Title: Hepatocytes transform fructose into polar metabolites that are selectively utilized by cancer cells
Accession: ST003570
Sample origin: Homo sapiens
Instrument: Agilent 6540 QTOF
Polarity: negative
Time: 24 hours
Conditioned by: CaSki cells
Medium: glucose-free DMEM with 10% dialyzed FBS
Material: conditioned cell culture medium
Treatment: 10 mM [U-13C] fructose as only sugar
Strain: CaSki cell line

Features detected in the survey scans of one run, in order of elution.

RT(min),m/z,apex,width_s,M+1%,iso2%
1.01,288.903,8.9e2,7,-,-
1.01,169.100,8.7e2,18,-,-
1.01,807.717,7.3e2,7,-,-
1.03,281.131,1.4e3,4,-,-
1.03,146.982,1.2e3,18,-,-
1.03,338.909,8.5e2,39,-,-
1.03,287.645,8.4e2,5,-,-
1.03,962.643,6.0e2,16,-,-
1.04,489.283,1.3e3,11,-,-
1.04,1145.652,1.2e3,5,-,-
1.06,499.316,1.6e3,4,-,-
1.06,669.305,1.5e3,7,-,-
1.06,608.253,1.5e3,4,-,-
1.06,529.321,1.4e3,14,-,-
1.06,753.545,1.2e3,4,-,-
1.06,566.447,1.1e3,4,-,-
1.06,628.775,1.1e3,12,-,-
1.06,189.102,9.3e2,12,-,-
1.06,786.532,9.3e2,6,-,-
1.06,594.966,7.1e2,18,-,-
1.08,788.553,1.8e3,7,56,-
1.08,353.207,1.8e3,5,-,-
1.08,857.531,1.8e3,5,-,-
1.08,365.346,1.4e3,7,-,-
1.08,444.978,1.4e3,30,-,-
1.08,864.577,1.0e3,5,-,-
1.08,760.516,8.0e2,4,-,-
1.08,117.957,7.4e2,9,-,-
1.08,513.321,6.9e2,6,-,-
1.08,856.674,5.5e2,6,-,-
1.09,309.284,1.7e3,5,-,-
1.09,331.268,1.5e3,5,-,-
1.09,339.326,1.4e3,10,-,-
1.09,538.418,1.3e3,7,-,-
1.09,810.538,1.3e3,9,79,-
1.09,861.555,1.2e3,6,-,-
1.09,307.265,1.2e3,6,-,-
1.09,467.305,1.1e3,7,-,-
1.09,328.912,9.2e2,8,-,-
1.09,214.834,5.5e2,12,-,-
1.11,251.205,1.9e3,5,-,-
1.11,256.370,1.6e3,8,-,-
1.11,237.125,7.9e2,12,-,-
1.11,272.022,6.0e2,7,-,-
1.13,145.981,1.8e3,40,-,-
1.13,356.175,1.7e3,10,-,-
1.13,367.364,1.5e3,12,-,-
1.13,913.593,1.1e3,7,-,-
1.13,345.245,7.7e2,6,-,-
1.14,134.867,1.5e3,12,-,-
1.14,132.871,1.5e3,9,-,-
1.14,1173.773,1.4e3,5,85,-
1.14,319.233,1.4e3,9,-,-
1.14,750.549,1.3e3,9,-,-
1.14,320.604,1.2e3,6,-,-
1.14,494.976,1.2e3,51,-,-
1.14,499.305,1.2e3,10,-,-
1.14,790.555,1.1e3,7,-,-
1.14,461.254,1.1e3,8,-,-
1.14,298.155,1.1e3,13,-,-
1.14,742.546,1.0e3,5,-,-
1.14,123.996,1.0e3,18,-,-
1.14,313.235,9.8e2,9,-,-
1.14,236.108,9.0e2,9,-,-
1.14,594.974,8.1e2,11,-,-
1.14,136.865,7.3e2,8,-,-
1.14,490.966,7.3e2,8,-,-
1.14,176.844,6.6e2,7,-,-
1.16,313.081,1.7e3,8,-,-
1.16,431.142,1.4e3,11,-,-
1.16,796.395,1.4e3,6,-,-
1.16,185.157,1.3e3,8,-,-
1.16,459.208,1.1e3,6,-,-
1.16,713.012,1.1e3,4,-,-
1.16,284.410,1.0e3,8,-,-
1.16,681.307,1.0e3,4,-,-
1.16,357.188,7.5e2,7,-,-
1.16,749.533,7.3e2,9,-,-
1.16,694.964,6.3e2,27,-,-
1.18,279.163,1.5e3,9,-,-
1.18,291.001,1.5e3,6,-,-
1.18,898.624,1.2e3,6,-,-
1.18,565.353,1.1e3,6,-,-
1.18,804.579,1.1e3,9,-,-
1.18,648.632,9.8e2,4,-,-
1.18,904.569,9.6e2,7,-,-
1.18,982.018,6.6e2,5,-,-
1.19,496.278,1.2e3,8,-,-
1.19,699.602,1.2e3,13,-,-
1.19,671.153,1.1e3,4,-,-
1.19,828.583,1.1e3,7,-,-
1.19,892.582,9.9e2,15,-,-
1.19,260.973,9.8e2,7,-,-
1.19,226.091,9.1e2,4,-,-
1.19,336.333,8.6e2,18,-,-
1.19,824.580,8.4e2,10,-,-
1.19,780.573,8.0e2,9,-,-
1.21,792.563,1.7e3,5,53,-
1.21,155.110,1.3e3,8,-,-
1.21,778.569,8.3e2,6,-,-
1.21,150.096,8.1e2,7,-,-
1.23,461.046,1.5e3,6,-,-
1.23,119.050,1.4e3,8,-,-
1.23,597.230,1.3e3,4,-,-
1.23,245.995,1.1e3,5,-,-
1.23,300.260,9.7e2,12,-,-
1.23,200.949,9.4e2,7,-,-
1.23,391.213,9.0e2,8,-,-
1.24,791.602,1.8e3,8,-,-
1.24,59.014,1.8e3,8,-,-
1.24,231.126,1.7e3,5,-,-
1.24,694.308,1.7e3,4,-,-
1.24,299.192,1.6e3,8,-,-
1.24,85.031,1.4e3,9,-,-
1.24,450.143,1.2e3,5,-,-
1.24,97.030,1.1e3,9,-,-
1.24,789.580,9.5e2,11,-,-
1.24,296.261,7.4e2,5,-,-
1.24,794.959,7.3e2,15,-,-
1.26,345.083,1.7e3,6,-,-
1.26,369.235,1.5e3,10,-,-
1.26,785.553,1.4e3,8,-,-
1.26,761.553,1.3e3,10,-,-
1.26,201.111,1.1e3,10,-,-
1.26,637.220,1.1e3,4,-,-
1.26,199.011,1.0e3,6,-,-
1.26,185.119,9.8e2,7,-,-
1.26,536.270,9.3e2,8,-,-
1.26,581.022,7.0e2,4,-,-
1.26,744.961,6.1e2,11,-,-
1.28,324.982,1.1e3,22,-,-
1.28,305.163,9.6e2,8,-,-
1.29,179.042,1.7e3,7,-,-
1.29,305.100,1.5e3,8,-,-
1.29,448.174,1.4e3,12,-,-
1.29,58.030,9.9e2,29,-,-
1.29,214.835,8.9e2,10,-,-
1.29,196.869,8.3e2,10,-,-
1.31,167.963,1.6e3,25,-,-
1.31,206.944,1.0e3,10,-,-
1.33,165.044,1.8e3,6,-,-
1.33,444.978,1.6e3,50,-,-
1.33,199.062,9.2e2,7,-,-
1.33,944.949,8.2e2,51,-,-
1.33,994.940,7.1e2,38,-,-
1.33,272.020,5.6e2,5,-,-
1.33,1030.659,5.4e2,8,-,-
1.34,258.051,1.0e3,5,-,-
1.34,522.815,9.8e2,8,-,-
1.34,930.695,7.8e2,13,-,-
1.34,98.967,6.6e2,9,-,-
1.36,115.001,5.6e2,7,-,-
1.38,874.682,9.6e2,7,-,-
1.38,1052.643,8.1e2,5,-,-
1.38,546.830,7.6e2,9,-,-
1.38,328.254,7.0e2,7,-,-
1.39,123.059,8.6e2,6,-,-
1.39,150.100,8.5e2,10,-,-
1.39,348.877,8.3e2,12,-,-
1.39,628.775,7.9e2,9,-,-
1.41,328.909,6.9e2,6,-,-
1.43,296.104,1.3e3,5,-,-
1.43,185.082,1.3e3,33,-,-
1.46,180.989,6.8e2,8,-,-
1.48,255.113,1.6e3,6,-,-
1.48,594.972,8.1e2,24,-,-
1.48,136.046,6.9e2,4,-,-
1.48,190.951,6.0e2,11,-,-
1.49,501.033,1.5e3,3,-,-
1.49,238.981,1.4e3,18,-,-
1.49,158.993,9.2e2,8,-,-
1.49,148.042,9.1e2,6,-,-
1.49,91.023,8.4e2,42,-,-
1.49,128.035,7.9e2,14,-,-
1.49,99.045,6.5e2,11,-,-
1.49,538.977,5.4e2,6,-,-
1.51,168.965,1.0e3,10,-,-
1.51,146.978,1.0e3,9,-,-
1.53,281.249,1.3e3,8,-,-
1.53,824.731,7.9e2,10,-,-
1.54,258.917,1.0e3,8,-,-
1.54,424.981,9.1e2,17,-,-
1.54,218.922,7.9e2,11,-,-
1.54,385.175,7.7e2,7,-,-
1.56,240.087,1.6e3,6,-,-
1.56,123.998,1.0e3,19,-,-
1.56,982.002,8.2e2,44,-,-
1.56,422.983,7.9e2,6,-,-
1.56,840.709,7.9e2,15,-,-
1.56,522.814,7.8e2,21,-,-
1.56,127.898,6.6e2,12,-,-
1.58,379.007,1.1e3,16,-,-
1.58,288.899,1.1e3,28,-,-
1.58,98.967,6.6e2,6,-,-
1.58,408.858,6.2e2,16,-,-
1.58,1068.612,5.5e2,23,-,-
1.59,178.056,1.6e3,11,-,-
1.59,105.938,1.5e3,83,-,-
1.59,506.833,6.1e2,22,-,-
1.59,118.006,5.9e2,5,-,-
